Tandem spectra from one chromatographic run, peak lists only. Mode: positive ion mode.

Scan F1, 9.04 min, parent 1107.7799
strong (>30%): 195.0357 1107.7750
medium (5-30%): 116.9674 1089.7622

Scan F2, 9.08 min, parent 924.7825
strong (>30%): 924.7730
medium (5-30%): 579.5344 836.6483 906.7291
weak (<5%): 467.3757 495.4042 505.3951 533.4211 577.5203 589.4834 605.4810 617.5148 633.5081 749.6260 835.6352 873.7544 907.7392 921.8381

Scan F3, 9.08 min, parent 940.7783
strong (>30%): 940.7792
medium (5-30%): 467.3745 495.4063 579.5363 905.7550
weak (<5%): 341.3074 479.3758 513.3772 527.3954 541.4136 555.4258 577.5254 601.5185 625.5171 658.5170 814.6777 922.7566 923.7617

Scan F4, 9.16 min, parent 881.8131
strong (>30%): 551.5037 552.5067 574.4911 589.4819 590.4863 599.5035 830.7308 846.7258 863.7473
medium (5-30%): 261.2225 277.2169 525.4672 573.4877 601.5150 603.5337 812.7188 828.7138 878.9653

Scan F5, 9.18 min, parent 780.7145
strong (>30%): 577.5182 780.7209
medium (5-30%): 262.2527 500.4828 507.4056 521.4506 523.4723 549.4870 763.6364
weak (<5%): 389.3043

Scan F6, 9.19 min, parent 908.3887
strong (>30%): 577.5193 578.5231 589.4830 590.4861 615.4979 616.5032 856.7471 872.7419
medium (5-30%): 277.2175 573.4880 574.4916 579.5247 599.5021 600.5071 854.7330 857.7476 873.7457 889.7661

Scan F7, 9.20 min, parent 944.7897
strong (>30%): 944.7842
medium (5-30%): 613.4842 615.5337 629.5164 891.7474 893.7574 909.7541 926.7861
weak (<5%): 597.4896 601.5179 603.5374 617.5526 631.4917 645.5107 823.6290 823.6572 911.7308 927.7658

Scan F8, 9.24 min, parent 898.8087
strong (>30%): 603.5340 604.5369 615.4968 616.5005 880.7462
medium (5-30%): 277.2169 278.2198 598.4894 613.4816 614.4850 617.5101 618.5144 758.6367 798.6676 881.7555 895.9032
weak (<5%): 542.4636 599.5016

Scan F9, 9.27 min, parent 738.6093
strong (>30%): 436.3505 437.3573 438.3661 439.3742 440.3825 441.3864 464.3839 465.3855 549.4767 576.5071 577.5098 605.5400
medium (5-30%): 463.3783 492.4131 493.4176 548.4755 551.4915 604.5388

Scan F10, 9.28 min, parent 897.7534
strong (>30%): 615.4981 897.7534
medium (5-30%): 277.2176 603.5350 613.4830 617.5132 879.7432
weak (<5%): 475.3776 595.4708 597.4885 601.5183 614.4865 631.4932 757.6332 759.6479 773.6302 797.6649 894.8953

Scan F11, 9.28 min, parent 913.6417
strong (>30%): 599.5035 600.5071 615.4976 616.5025 878.7275 896.7409
medium (5-30%): 597.4879 598.4922 601.5181 602.5220 613.4808 614.4860 770.6003 797.6314 895.7368
weak (<5%): 277.2174 603.5341

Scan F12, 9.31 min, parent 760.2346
strong (>30%): 184.0763 262.2512 263.2550 264.2790 474.3697 757.7177 760.2253
medium (5-30%): 341.3040 463.3782 475.3716 500.4679 503.4861 577.5245 757.6584

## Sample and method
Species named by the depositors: Homo sapiens/Rattus norvegicus
Method: QTOF positive mode
Title: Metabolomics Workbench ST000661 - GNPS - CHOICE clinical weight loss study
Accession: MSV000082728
